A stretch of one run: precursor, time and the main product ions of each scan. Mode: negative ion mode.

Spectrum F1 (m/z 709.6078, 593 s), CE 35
98.8816[99]
100.9301[100]
102.9918[81]
246.2207[84]

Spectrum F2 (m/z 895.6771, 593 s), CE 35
150.9689[14]
188.9579[19]
250.2075[17]
276.7191[16]
339.7078[18]
849.5753[100]

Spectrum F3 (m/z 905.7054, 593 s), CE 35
103.9349[37]
207.2157[49]
217.1780[46]
257.8357[49]
317.3688[55]
324.9072[59]
361.3430[62]
454.4116[62]
727.5869[88]
769.6364[100]
859.6848[76]

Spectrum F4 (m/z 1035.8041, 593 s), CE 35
112.9849[14]
133.0118[13]
154.0990[18]
199.9536[15]
281.2469[100]
530.2517[22]
534.4397[24]
615.1514[20]
624.1074[24]
632.4605[22]
748.9641[21]
793.8136[20]
908.8906[19]

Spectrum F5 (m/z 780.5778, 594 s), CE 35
87.8804[3]
100.9329[100]
103.8719[5]
110.0639[5]
112.9009[5]
115.9199[48]
116.1104[5]
117.8351[6]
117.9335[5]
123.1150[6]
127.9213[6]
130.9828[14]
150.9779[8]
158.9748[87]
208.7707[8]
211.8498[8]
227.8470[7]
291.8496[7]
410.4265[11]
503.7455[9]
505.0383[10]
508.2377[9]
543.2816[10]

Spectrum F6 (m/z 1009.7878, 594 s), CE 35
115.0331[11]
123.9764[14]
148.1699[14]
154.0989[32]
197.1534[17]
255.2317[65]
269.1741[32]
273.0927[17]
281.2468[100]
283.2639[19]
284.0312[17]
347.3696[16]
357.3384[16]
366.3455[20]
802.6259[31]

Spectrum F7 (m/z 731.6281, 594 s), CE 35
84.0092[25]
111.0614[9]
125.8456[7]
126.8921[9]
130.8987[9]
228.2667[8]
284.9290[10]
313.7083[9]
354.7134[8]
367.7974[8]
390.4800[8]
447.3390[9]
462.2881[42]
463.2910[51]
479.4671[8]
552.3398[23]
553.3414[93]
594.3842[11]
595.3886[68]
646.6164[17]
685.4381[100]

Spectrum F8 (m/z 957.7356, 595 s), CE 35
96.9593[28]
98.9771[13]
127.0900[16]
201.8231[21]
207.7736[22]
310.1147[23]
518.4434[32]
550.4380[26]
550.5740[25]
779.5389[40]
836.1340[29]
911.6451[100]

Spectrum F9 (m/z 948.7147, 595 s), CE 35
95.0255[39]
115.0192[53]
136.1499[62]
139.0653[71]
139.1046[71]
143.0547[69]
170.1787[70]
190.8291[100]
317.7703[94]
399.7449[91]
582.7981[97]
667.2639[94]

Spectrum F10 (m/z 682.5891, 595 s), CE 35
80.2036[10]
83.2065[10]
107.5565[12]
110.6619[11]
111.1656[9]
128.2485[11]
129.1795[9]
162.1588[10]
173.4012[97]
173.4110[100]
324.5089[11]
452.5957[10]
682.5832[13]

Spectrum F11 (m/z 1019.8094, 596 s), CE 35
105.9403[36]
108.9526[32]
110.0203[41]
111.9749[37]
112.9851[57]
118.0768[45]
124.0852[38]
281.2461[100]
283.2629[70]

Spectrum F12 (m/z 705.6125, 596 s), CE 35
84.0091[93]
88.9331[33]
89.9574[39]
117.0684[34]
235.7411[35]
278.1777[35]
525.9122[43]
620.6007[100]

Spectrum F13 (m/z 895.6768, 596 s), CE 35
178.8842[10]
302.3330[12]
318.2354[10]
327.8404[12]
341.2229[13]
429.1161[13]
476.8323[16]
759.5233[17]
805.0776[13]
849.5753[100]

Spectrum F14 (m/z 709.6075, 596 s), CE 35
458.9603[77]
490.0710[86]
507.7437[72]
567.6141[65]
589.5094[100]

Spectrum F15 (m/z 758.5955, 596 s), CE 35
88.9255[23]
99.9551[25]
107.9399[25]
110.0539[23]
110.9751[76]
127.0789[31]
152.9105[31]
177.8340[34]
200.0554[32]
258.2983[47]
382.8675[44]
406.2499[40]
439.0618[45]
448.1085[40]
513.0005[38]
580.3583[83]
712.4567[100]
732.0544[43]

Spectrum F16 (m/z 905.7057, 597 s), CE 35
101.1125[30]
111.9687[36]
150.0720[35]
182.2244[42]
228.8995[39]
255.2318[100]
257.1127[42]
265.8167[45]
293.2114[96]
592.1622[49]
727.5923[84]
834.5865[53]
843.4025[50]
859.6832[62]

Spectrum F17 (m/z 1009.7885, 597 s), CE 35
104.9711[12]
119.1320[12]
151.8370[16]
154.0991[27]
255.2312[78]
269.1747[76]
281.2472[100]
283.2633[27]
362.0899[21]
373.0098[20]
461.4303[20]
525.1976[23]
620.1979[22]
627.2271[22]
802.6201[26]

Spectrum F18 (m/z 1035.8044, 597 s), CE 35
107.0398[12]
172.9508[14]
187.9114[15]
197.1538[16]
244.3023[17]
271.7375[17]
281.2472[100]
314.8046[20]

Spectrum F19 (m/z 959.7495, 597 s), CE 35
105.9882[38]
105.9929[39]
108.0317[41]
122.0185[44]
140.9120[61]
144.9932[65]
170.9973[68]
227.2275[66]
235.7467[61]
388.7212[79]
550.7753[67]
613.3471[63]
623.1106[72]
631.3828[75]
823.5872[100]
848.1946[91]
959.7573[95]

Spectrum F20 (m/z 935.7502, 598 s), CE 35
139.0076[69]
164.9303[70]
194.8424[69]
230.2446[83]
336.7048[97]
405.7755[91]
413.0475[83]
535.1790[93]
559.1479[87]
579.2067[91]
737.5933[89]
802.7369[97]
857.7419[100]
876.8357[90]

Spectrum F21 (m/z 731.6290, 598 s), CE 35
84.0090[13]
161.0972[6]
206.9035[7]
217.7595[6]
328.7488[6]
354.1302[7]
374.8697[7]
375.2381[8]
405.9909[8]
448.2786[8]
462.2877[48]
463.2899[69]
552.3380[20]
553.3406[76]
594.3856[19]
595.3882[50]
646.6164[8]
685.4377[100]

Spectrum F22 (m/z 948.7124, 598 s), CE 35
103.8829[50]
104.1389[46]
149.1004[75]
152.9636[62]
177.8267[68]
219.0598[80]
266.0475[85]
317.1675[82]
327.3267[80]
335.3138[76]
372.3798[100]
405.7679[78]
433.2514[95]
537.5338[82]
779.7227[98]

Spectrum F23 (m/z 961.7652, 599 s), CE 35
108.8646[56]
114.0864[60]
120.9758[56]
124.8735[65]
247.2547[78]
253.8031[94]
294.8658[80]
477.4834[86]
486.2074[100]
492.1362[90]
552.6348[87]
608.6830[91]
650.4241[89]
686.0823[90]
906.4350[95]

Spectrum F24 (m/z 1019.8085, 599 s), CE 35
100.9328[36]
112.9850[60]
179.7842[45]
195.7696[59]
255.2307[73]
281.2471[100]
344.0790[54]
344.9630[55]
441.3007[58]
472.6902[71]

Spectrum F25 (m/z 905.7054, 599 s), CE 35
111.8609[50]
112.9124[60]
150.8516[52]
176.2069[71]
186.2373[83]
189.0966[59]
227.2001[66]
253.2150[98]
261.8751[70]
281.2476[100]
350.7668[84]
488.3784[75]
727.5847[79]
740.5378[86]
814.1039[84]

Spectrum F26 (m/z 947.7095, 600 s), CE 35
107.8480[57]
125.0475[62]
283.7182[100]
348.0540[98]
729.8237[93]

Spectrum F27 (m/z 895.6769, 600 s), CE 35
111.1496[10]
118.8896[8]
130.1720[9]
218.0521[12]
317.3616[14]
364.9773[12]
493.2241[14]
703.0830[13]
759.5270[24]
849.5739[100]

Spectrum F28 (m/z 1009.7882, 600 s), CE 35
100.0960[21]
109.9404[21]
135.9465[24]
142.1695[25]
143.1004[25]
154.0995[40]
182.1488[26]
255.2312[87]
269.1738[32]
281.2475[100]
457.9062[35]
545.5842[33]
915.3943[32]

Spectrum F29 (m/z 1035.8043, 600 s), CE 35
242.2426[18]
258.9332[17]
281.2470[100]
383.0932[20]
428.9946[19]
580.8054[20]
651.4234[20]
814.7365[20]
821.7169[21]

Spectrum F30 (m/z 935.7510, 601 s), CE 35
99.7059[3]
101.1375[4]
106.5371[4]
118.3855[5]
123.2316[6]
129.2669[4]
173.4046[100]
258.4710[6]
332.4239[7]
340.1278[6]

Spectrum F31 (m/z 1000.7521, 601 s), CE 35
110.9136[45]
115.9849[43]
118.0701[50]
142.8127[63]
149.0599[53]
173.0279[52]
207.2399[91]
237.0912[65]
247.7449[66]
281.2469[100]
334.9679[61]
394.3739[72]
394.7270[70]
625.5241[74]
699.3737[74]
809.3110[79]
823.5911[88]

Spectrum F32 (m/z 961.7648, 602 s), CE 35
137.0328[61]
188.0396[83]
188.9330[81]
207.9522[80]
247.7523[90]
331.2455[100]
384.4535[92]

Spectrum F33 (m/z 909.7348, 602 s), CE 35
112.8654[52]
121.1318[46]
153.0703[72]
153.8515[62]
176.2018[63]
190.2187[73]
283.1031[75]
409.6700[76]
453.1880[81]
502.4589[86]
610.9495[82]
803.3203[100]
837.4954[81]
837.5927[88]

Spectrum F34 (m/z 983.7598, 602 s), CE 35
114.9702[49]
118.0000[64]
121.9469[58]
133.9650[60]
226.9471[78]
312.0479[96]
490.4628[88]
640.5481[100]
955.9709[88]

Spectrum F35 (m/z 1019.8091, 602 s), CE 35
112.9856[30]
113.0365[28]
125.9348[31]
128.9396[36]
141.9337[33]
144.0410[34]
158.0017[36]
212.9114[41]
281.2475[100]
283.2642[77]
343.0571[49]
349.8772[50]
365.9797[44]
391.3158[50]
400.7716[50]
626.0502[59]
914.2267[57]

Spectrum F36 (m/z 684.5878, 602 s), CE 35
112.9847[11]
124.1319[6]
219.2806[7]
331.1685[7]
337.0283[7]
356.3232[8]
492.3047[7]
505.3183[33]
506.3206[100]
547.3087[7]
638.4163[65]

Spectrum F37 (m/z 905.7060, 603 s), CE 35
99.0923[23]
104.0047[27]
128.0839[29]
148.9890[32]
159.0971[36]
200.8445[35]
272.2747[38]
466.4032[38]
640.5045[47]
727.5904[100]
769.6345[68]
866.6644[48]

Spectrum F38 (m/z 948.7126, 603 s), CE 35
158.8721[46]
166.8653[48]
167.2002[61]
177.9170[44]
239.9074[55]
240.1990[55]
290.9999[58]
315.0738[56]
350.9475[58]
493.2534[58]
567.5032[58]
630.7122[57]
902.7343[100]

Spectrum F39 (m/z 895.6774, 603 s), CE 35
95.1091[4]
97.0537[5]
101.9198[5]
103.9127[4]
114.9961[6]
134.1315[6]
152.1187[6]
234.9619[8]
382.7162[11]
489.4256[10]
506.4258[9]
513.4310[9]
759.5214[18]
775.0349[8]
849.5735[100]
876.1639[10]

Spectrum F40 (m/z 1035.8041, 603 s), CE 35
106.9487[29]
108.8429[27]
119.0766[32]
190.9771[39]
191.8252[45]
197.0157[40]
281.2470[100]
306.6968[43]
414.2596[46]
416.7231[44]
457.4134[48]
622.2711[51]
687.9094[48]
735.7223[52]

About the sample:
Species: Homo sapiens
Acquired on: Obitrap ID-X Tribrid
Run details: method: HILIC, negative ESI, metabolomics; clinical group: deceased body donor; decomposition stage: Skeletonised; material: tibial bone; time: 872 days post-mortem
Data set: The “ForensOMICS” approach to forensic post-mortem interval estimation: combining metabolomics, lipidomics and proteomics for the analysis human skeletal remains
